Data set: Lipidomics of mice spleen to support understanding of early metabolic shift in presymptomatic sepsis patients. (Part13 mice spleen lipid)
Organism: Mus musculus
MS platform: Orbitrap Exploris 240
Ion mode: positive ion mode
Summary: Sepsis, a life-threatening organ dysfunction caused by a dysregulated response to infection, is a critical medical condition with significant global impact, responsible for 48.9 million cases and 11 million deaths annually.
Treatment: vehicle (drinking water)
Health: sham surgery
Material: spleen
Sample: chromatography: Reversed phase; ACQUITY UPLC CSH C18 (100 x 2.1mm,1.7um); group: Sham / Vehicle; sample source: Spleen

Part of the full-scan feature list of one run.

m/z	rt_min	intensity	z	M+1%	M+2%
918.545	9.46	3.0e5	-	-	-
984.240	9.46	2.6e5	-	-	-
781.062	9.46	2.4e5	-	-	-
225.132	9.46	2.2e5	-	-	-
757.621	9.47	1.8e6	1	49	-
850.557	9.47	1.0e6	-	-	-
783.067	9.47	9.2e5	-	-	-
813.550	9.47	5.0e5	2	81	-
880.533	9.47	3.9e5	1	78	-
227.448	9.47	2.3e5	-	-	-
1106.171	9.48	1.4e6	1	68	44
798.599	9.48	7.1e5	-	-	-
1159.348	9.48	4.5e5	1	84	-
840.527	9.48	4.1e5	-	-	-
834.679	9.48	4.0e5	-	-	-
852.248	9.48	3.8e5	-	-	-
760.417	9.48	3.1e5	-	-	-
452.395	9.48	2.9e5	-	-	-
1104.171	9.49	1.3e6	-	-	-
743.195	9.49	4.8e5	1	59	-
818.640	9.49	4.6e5	-	-	-
846.541	9.49	2.8e5	-	-	-
985.233	9.49	2.4e5	-	-	-
445.120	9.49	2.3e5	-	-	-
540.446	9.49	2.3e5	-	-	-
866.526	9.49	2.2e5	-	-	-
839.211	9.50	5.0e5	1	79	-
859.306	9.50	4.6e5	-	-	-
730.539	9.50	4.1e5	-	-	-
913.528	9.50	3.5e5	-	-	-
1162.233	9.50	3.5e5	-	-	-
1076.285	9.50	2.1e5	-	-	-
299.062	9.51	7.7e5	-	-	-
239.149	9.51	2.8e5	-	-	-
570.456	9.51	2.2e5	-	-	-
933.202	9.51	2.2e5	-	-	-
860.329	9.52	9.6e5	1	84	70
864.266	9.52	6.9e5	-	-	-
865.267	9.52	6.1e5	-	-	-
874.343	9.54	1.4e6	1	80	69
955.283	9.54	1.3e6	1	72	52
954.282	9.54	1.3e6	-	-	-
741.194	9.54	1.0e6	1	67	-
891.211	9.54	1.0e6	1	81	59
819.179	9.54	6.3e5	1	76	-
866.268	9.54	6.1e5	1	47	-
819.381	9.54	5.5e5	-	-	-
802.162	9.54	5.5e5	-	-	-
359.028	9.54	3.5e5	-	-	-
916.117	9.54	3.4e5	-	-	-
832.292	9.54	2.6e5	-	-	-
214.918	9.54	2.3e5	-	-	-
783.637	9.55	1.4e6	1	48	-
801.161	9.55	6.6e5	-	-	-
969.298	9.55	6.3e5	1	52	49
968.294	9.55	6.0e5	-	-	-
803.163	9.55	4.6e5	1	75	-
845.292	9.55	4.4e5	-	-	-
917.116	9.55	3.9e5	-	-	-
690.263	9.55	3.6e5	-	-	-
355.070	9.55	3.4e5	-	-	-
947.180	9.55	2.9e5	1	91	81
841.208	9.55	2.9e5	1	78	-
932.205	9.55	2.7e5	-	-	-
886.631	9.55	2.6e5	-	-	-
780.593	9.55	2.3e5	1	73	-
982.311	9.56	1.6e6	1	93	70
952.249	9.56	2.6e5	1	71	-
258.098	9.56	2.1e5	-	-	-
937.234	9.57	5.3e5	-	-	-
1048.203	9.57	3.5e5	1	47	-
931.201	9.57	2.6e5	-	-	-
922.217	9.58	1.2e6	-	-	-
915.118	9.58	4.0e5	-	-	-
763.548	9.58	3.6e5	1	32	-
958.278	9.58	3.2e5	-	-	-
738.543	9.58	2.3e5	-	-	-
864.639	9.59	2.7e5	-	-	-
937.307	9.59	2.6e5	-	-	-
939.232	9.59	2.6e5	-	-	-
1046.204	9.60	8.2e5	-	-	-
1101.267	9.60	3.2e5	1	90	-
938.305	9.60	2.8e5	1	67	-
1004.259	9.60	2.8e5	1	41	-
615.181	9.60	2.5e5	-	-	-
1000.269	9.62	8.7e5	1	85	82
1028.171	9.62	3.9e5	-	-	-
1056.330	9.62	3.0e5	1	96	72
774.542	9.62	2.3e5	-	-	-
776.559	9.63	2.0e6	-	-	-
1044.203	9.63	8.4e5	-	-	-
1100.268	9.63	3.4e5	-	-	-
936.305	9.63	3.3e5	-	-	-
1030.170	9.63	2.7e5	1	57	48
596.573	9.64	5.7e5	-	-	-
597.569	9.64	2.6e5	-	-	-
368.425	9.64	2.2e5	-	-	-
828.509	9.66	2.6e5	-	-	-
576.475	9.67	2.7e6	1	36	10
862.633	9.67	1.2e6	1	61	-
732.590	9.67	1.2e6	-	-	-
582.556	9.67	3.0e5	-	-	-
1098.013	9.68	2.0e6	1	81	31
1076.029	9.68	3.4e5	1	89	-
597.595	9.69	6.3e5	1	44	-
583.579	9.69	2.1e5	-	-	-
1160.233	9.70	4.8e5	-	-	-
1163.234	9.70	3.6e5	-	-	-
766.537	9.70	3.4e5	-	-	-
1132.200	9.70	3.1e5	-	-	-
1370.095	9.71	1.1e6	1	82	44
1346.099	9.71	2.4e5	-	-	-
893.545	9.71	2.2e5	-	-	-
1147.217	9.71	2.1e5	-	-	-
894.556	9.72	9.0e5	-	-	-
916.547	9.72	2.8e5	-	-	-
703.216	9.72	2.2e5	-	-	-
350.254	9.72	2.2e5	-	-	-
728.552	9.72	2.1e5	-	-	-
814.535	9.73	1.4e6	-	-	-
900.571	9.73	7.1e5	-	-	-
733.593	9.73	6.5e5	-	-	-
1161.234	9.73	5.3e5	-	-	-
917.558	9.73	4.4e5	-	-	-
868.652	9.73	4.0e5	-	-	-
202.647	9.73	3.2e5	-	-	-
648.463	9.73	3.0e5	-	-	-
890.538	9.73	3.0e5	-	-	-
1133.204	9.73	2.4e5	1	111	-
1104.171	9.74	1.8e6	1	104	102
822.090	9.74	6.5e5	2	63	-
1162.234	9.74	6.3e5	-	-	-
830.503	9.74	4.5e5	-	-	-
865.641	9.74	4.3e5	1	55	-
892.543	9.74	3.8e5	-	-	-
962.539	9.74	3.5e5	-	-	-
796.574	9.74	3.4e5	-	-	-
1260.877	9.74	2.9e5	2	122	-
884.527	9.74	2.5e5	-	-	-
202.898	9.74	2.3e5	-	-	-
770.606	9.75	2.5e6	1	47	15
203.086	9.75	9.8e5	-	-	-
829.576	9.75	7.1e5	2	85	-
202.653	9.75	5.2e5	-	-	-
895.559	9.75	5.2e5	-	-	-
869.652	9.75	5.0e5	1	44	-
786.677	9.75	4.6e5	-	-	-
817.576	9.75	3.4e5	-	-	-
1164.233	9.75	3.0e5	-	-	-
202.904	9.75	2.7e5	-	-	-
925.272	9.76	1.9e6	-	-	-
778.576	9.76	1.4e6	1	52	-
424.778	9.76	7.8e5	2	62	-
833.087	9.76	7.7e5	-	-	-
815.536	9.76	7.2e5	1	41	-
720.549	9.76	5.5e5	1	68	-
647.457	9.76	5.2e5	-	-	-
901.575	9.76	3.6e5	-	-	-
236.168	9.76	2.4e5	-	-	-
227.450	9.76	2.2e5	-	-	-
795.569	9.78	1.3e6	-	-	-
810.444	9.78	5.7e5	-	-	-
883.688	9.78	5.5e5	1	61	-
969.573	9.78	4.7e5	1	69	-
929.268	9.78	3.5e5	-	-	-
963.541	9.78	2.9e5	-	-	-
804.489	9.78	2.3e5	-	-	-
810.521	9.79	1.9e6	-	-	-
966.561	9.79	5.6e5	1	65	-
994.558	9.79	4.4e5	1	62	-
1037.566	9.79	3.5e5	-	-	-
901.186	9.79	3.1e5	-	-	-
512.416	9.79	2.9e5	-	-	-
614.485	9.79	2.6e5	-	-	-
924.270	9.80	2.2e6	-	-	-
927.270	9.80	1.0e6	-	-	-
821.589	9.80	7.0e5	-	-	-
870.551	9.80	3.2e5	-	-	-
1028.172	9.80	3.1e5	1	102	-
732.550	9.80	2.2e5	-	-	-
824.556	9.81	8.9e5	1	66	-
371.241	9.81	4.4e5	-	-	-
877.158	9.82	7.6e5	-	-	-
874.572	9.82	3.0e5	-	-	-
890.281	9.83	1.3e6	1	79	69
858.599	9.83	1.0e6	1	54	21
921.203	9.83	5.4e5	-	-	-
702.545	9.83	3.7e5	1	49	-
482.493	9.83	2.7e5	-	-	-
818.568	9.84	7.1e5	1	53	-
878.160	9.84	6.8e5	-	-	-
879.158	9.85	7.3e5	1	57	37
950.249	9.86	2.2e6	1	94	81
915.117	9.86	1.9e6	1	77	86
901.135	9.86	8.7e5	1	44	36
899.140	9.86	7.4e5	-	-	-
820.621	9.86	4.4e5	-	-	-
238.099	9.86	2.5e5	-	-	-
909.202	9.86	2.3e5	1	80	-
692.523	9.87	8.5e5	1	41	-
